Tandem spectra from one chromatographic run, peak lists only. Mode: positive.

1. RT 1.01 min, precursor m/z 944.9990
Medium: [547.9023, 770.7532, 775.0087]
Large: [171.9115, 174.1682, 198.9724, 229.1615, 322.2377, 480.3972, 557.9758, 757.4279, 768.8118, 783.3655, 797.8985, 820.6601, 834.8555, 837.7242, 943.3867]

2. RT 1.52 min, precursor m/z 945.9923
Small: [132.9848, 134.9982, 195.1047, 282.0821, 317.1618, 540.6532, 659.9164, 668.8011, 673.7198, 738.9834, 749.7111, 783.2204, 821.8674, 831.9454, 852.8604, 907.8735, 921.9980, 944.0721]
Medium: [98.9199, 354.9332]
Large: [943.9917]

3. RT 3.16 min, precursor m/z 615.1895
Small: [80.9465, 151.1248, 182.1197, 228.0616, 267.9898, 279.0856, 301.1273, 302.0739, 323.0572, 336.2361, 339.2531, 340.1074, 394.9086, 447.0594, 456.1080, 516.9574, 561.0609]
Medium: [301.0742, 338.1050, 339.1515, 423.2544]
Large: [337.1045]

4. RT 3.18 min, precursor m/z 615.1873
Small: [146.0723, 173.0864, 218.0537, 218.9970, 242.0028, 279.0855, 296.1529, 323.0613, 328.1563, 336.1667, 336.6589, 339.0303, 339.3012, 371.0864, 428.9869, 503.0629, 506.9808, 574.0605, 599.1583]
Medium: [301.0681, 338.1045]
Large: [337.1027]

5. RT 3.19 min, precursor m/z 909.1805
Medium: [140.0782, 156.0121, 274.7157, 279.0897, 302.0842, 476.1629, 525.2161, 614.1355, 616.9816, 631.1386, 632.0688, 632.1464, 632.1881, 633.0684, 652.9241, 654.1183, 711.0762, 772.1118, 820.1422, 907.1437]
Large: [301.0712, 613.1335]

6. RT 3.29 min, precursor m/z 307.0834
Small: [120.0908, 140.0688, 167.0746, 192.0823, 195.0668, 209.1982, 220.0840, 226.0486, 228.0744, 238.1527, 239.0893, 252.0954, 254.0759, 278.7603, 285.1357]
Medium: [168.0773, 223.0617]
Large: [182.0593, 210.0552, 210.0898, 238.0858, 282.0757]

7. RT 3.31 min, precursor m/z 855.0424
Small: [156.0144, 310.8184, 310.9813, 311.0045, 311.9885, 316.9991, 558.3334, 563.0311, 579.0109, 585.1739, 599.0165, 637.0152]
Medium: [271.0266, 294.0139, 308.9880, 315.9985, 333.0022, 597.0040, 601.0347, 607.0106]
Large: [293.0122, 314.9937]

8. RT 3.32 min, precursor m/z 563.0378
Small: [156.0107, 271.0300, 311.0247]
Medium: [294.0147, 295.0092]
Large: [293.0126]

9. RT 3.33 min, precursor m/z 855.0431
Small: [124.0240, 158.1272, 176.9972, 208.2416, 271.0180, 273.0245, 295.0118, 308.9771, 310.9861, 311.0198, 315.0326, 316.9886, 372.9457, 494.9715, 579.0291, 598.9973, 601.0204, 606.9925]
Medium: [293.0093, 315.9974, 636.9918]
Large: [314.9928]

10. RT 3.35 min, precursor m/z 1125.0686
Medium: [220.2753, 292.7719, 293.0112, 294.0182, 295.0109, 297.0940, 311.0175, 313.7122, 315.0433, 315.9964, 585.0192, 586.0198, 587.0062, 588.9932, 590.1072, 607.0031, 668.9500, 949.7831, 982.5995, 1007.7716, 1067.4067]
Large: [314.9933]

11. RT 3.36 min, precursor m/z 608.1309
Small: [265.0264, 279.0253, 282.8538, 314.9932, 315.9909, 318.1218, 337.1605, 337.1966, 339.2934, 363.0270, 479.0339, 479.8827, 524.9022]
Medium: [164.9306, 194.1008, 293.0251, 311.8068, 338.1001, 339.1396, 363.0005, 432.9315]
Large: [337.1031]

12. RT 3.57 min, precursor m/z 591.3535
Small: [89.0616, 110.1035, 158.0147, 242.9375, 243.2320, 257.3102, 262.7532, 282.2592, 305.1767, 307.0583, 348.0164, 348.9887, 425.9125, 426.9593, 461.9639, 504.8969, 575.9623]
Medium: [308.0072, 309.0013, 325.0069, 327.0122]
Large: [306.9998]

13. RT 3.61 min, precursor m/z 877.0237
Small: [283.1285, 285.0176, 310.0010, 310.9960, 325.0182, 327.0159, 609.0136]
Medium: [308.0019, 309.0001]
Large: [307.0025]

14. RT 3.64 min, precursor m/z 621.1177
Small: [159.0160, 209.0560, 275.9956, 282.9913, 330.9930, 413.9122, 414.9280, 422.4694, 478.0037]
Medium: [185.1719, 188.0313, 267.9344, 296.9917, 321.7563, 322.9711, 326.0100, 338.1078, 339.1109, 344.9897, 412.8614, 420.9467]
Large: [337.1027]

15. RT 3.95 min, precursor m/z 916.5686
Large: [260.1049, 265.0204, 315.1616, 330.1581, 383.3913, 423.0417, 509.7823, 604.7479, 607.0428, 679.1702, 686.8644, 699.9458, 709.7888, 718.9435, 736.0151, 739.9681, 740.4117, 748.6946, 752.3652, 762.8763, 783.8001, 811.8857]

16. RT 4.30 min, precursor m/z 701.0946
Small: [334.0662, 335.0614, 357.0389]
Medium: [333.0606, 356.0446]
Large: [355.0432]

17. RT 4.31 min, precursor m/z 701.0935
Small: [334.0618, 357.0376, 373.0515, 385.0415, 681.0892, 687.1042]
Medium: [333.0626, 356.0458]
Large: [355.0446]

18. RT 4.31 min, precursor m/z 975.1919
Small: [334.0658, 355.1175, 357.0417, 665.1113]
Medium: [333.0605, 356.0470]
Large: [355.0440]

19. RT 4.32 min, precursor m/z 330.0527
Medium: [83.8680, 105.0382, 149.0231, 150.0587, 157.0842, 171.0994, 227.0929, 240.0022, 246.0586, 283.9922, 295.8760, 324.0748]
Large: [149.0575]

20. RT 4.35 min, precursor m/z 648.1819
Small: [227.0870, 335.1799, 337.0483, 339.2135, 355.0395, 426.0237, 448.8645, 479.0653, 490.0971, 514.9481, 556.9906, 564.0314, 588.0433, 613.3629, 614.1558]
Medium: [335.0612, 336.0627, 338.1068, 356.0507]
Large: [333.0618, 334.0647, 337.1033]

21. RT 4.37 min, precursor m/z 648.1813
Small: [280.9717, 334.1215, 355.0428, 444.0758]
Medium: [108.9013, 221.1380, 245.0959, 248.8165, 290.0237, 307.0794, 334.0608, 337.1050, 338.1070, 338.1708, 356.0490, 385.0465, 479.0434, 479.0739, 510.2806, 552.1873, 567.6629]
Large: [333.0620]

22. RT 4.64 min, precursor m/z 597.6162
Medium: [87.0452, 102.0666, 111.0715, 124.0821, 144.0779, 144.0946, 155.0996, 169.1107, 177.1108, 193.1219, 199.1221, 200.1210, 209.1091, 215.0086, 221.1399, 232.1233, 245.1488, 309.1887, 363.9752, 397.2269, 417.2516]
Large: [133.0844]

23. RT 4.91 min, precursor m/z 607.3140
Small: [102.0705, 137.0083, 177.1105, 205.0952, 303.0205, 348.0313, 394.0160, 459.0546]
Medium: [80.0511, 90.0681, 124.0816, 125.0868, 146.0938, 166.0951, 191.0802, 221.1408, 233.1278, 279.1926, 280.2057, 312.8822, 505.9159]
Large: [278.1896]

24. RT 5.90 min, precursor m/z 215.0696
Small: [156.0122, 196.1116]
Medium: [64.8856, 111.1156, 116.9959, 128.0682, 133.9427, 134.0716, 148.0976, 167.1107, 168.0835, 170.1335, 185.1477, 186.1254, 187.1194, 198.0903, 198.9530, 206.7843, 213.0747, 213.1124]
Large: [184.1108, 212.1086]

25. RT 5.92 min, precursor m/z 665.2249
Small: [147.0109, 164.8492, 271.8994, 284.7800, 289.7869, 337.1249, 355.1001, 355.1585, 362.0323, 382.9556, 447.0216, 448.0161, 466.0362, 500.9119, 501.1566, 503.9794, 650.2654, 656.7142]
Medium: [336.1217, 353.1000, 354.0935]
Large: [352.0930]

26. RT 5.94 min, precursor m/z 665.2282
Small: [140.0336, 224.0268, 308.0907, 317.9453, 336.0431, 337.1169, 347.1385, 352.1478, 360.8230, 397.2152, 408.6675, 427.6666, 446.0262, 446.9881, 474.2782, 503.9822, 505.9611]
Medium: [228.9872, 336.1208, 353.0952, 354.0941]
Large: [352.0923]

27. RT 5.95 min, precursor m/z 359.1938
Small: [111.0800, 114.9109, 124.0862, 163.0725, 184.1133, 197.8917, 228.9000, 256.1193, 270.0996, 276.0949, 314.0883, 314.1356, 316.1683, 332.0827, 334.0964, 334.1653]
Medium: [212.1054, 269.0974, 286.1033, 287.1106, 294.0955]
Large: [268.0951]

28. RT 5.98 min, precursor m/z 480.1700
Small: [166.0973, 180.9013, 212.8457, 248.0242, 262.9181, 268.0910, 268.1203, 299.9732, 316.0873, 336.0616, 338.2334, 392.0148, 424.0937, 478.2307]
Medium: [202.1653, 308.1118, 308.9219, 319.9052, 336.1782, 337.1170, 403.3564]
Large: [336.1195]

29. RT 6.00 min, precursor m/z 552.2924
Small: [72.0921, 220.9342, 300.8688, 313.1393, 335.0162, 349.8326, 353.1235, 356.1258, 395.1893, 406.0705, 415.8074, 443.1633, 449.0120, 455.1195, 469.0672, 472.9500, 512.0112, 535.1676]
Medium: [308.0942, 337.1216, 338.1246]
Large: [336.1196]

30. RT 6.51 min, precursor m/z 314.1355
Medium: [80.9465, 105.0346, 106.0348, 134.0646, 147.9718, 148.8752, 149.0580, 149.1299, 151.0222, 151.9421, 155.0899, 168.0448, 179.0876, 184.1099, 204.9218, 212.1054, 213.1094, 230.1311, 235.1314, 239.1693, 269.1017]
Large: [268.0976]

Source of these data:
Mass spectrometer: maXis
Method: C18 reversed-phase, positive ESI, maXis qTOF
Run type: pooled QC
Dataset: Cross Sectional CF Sputum Samples
Accession: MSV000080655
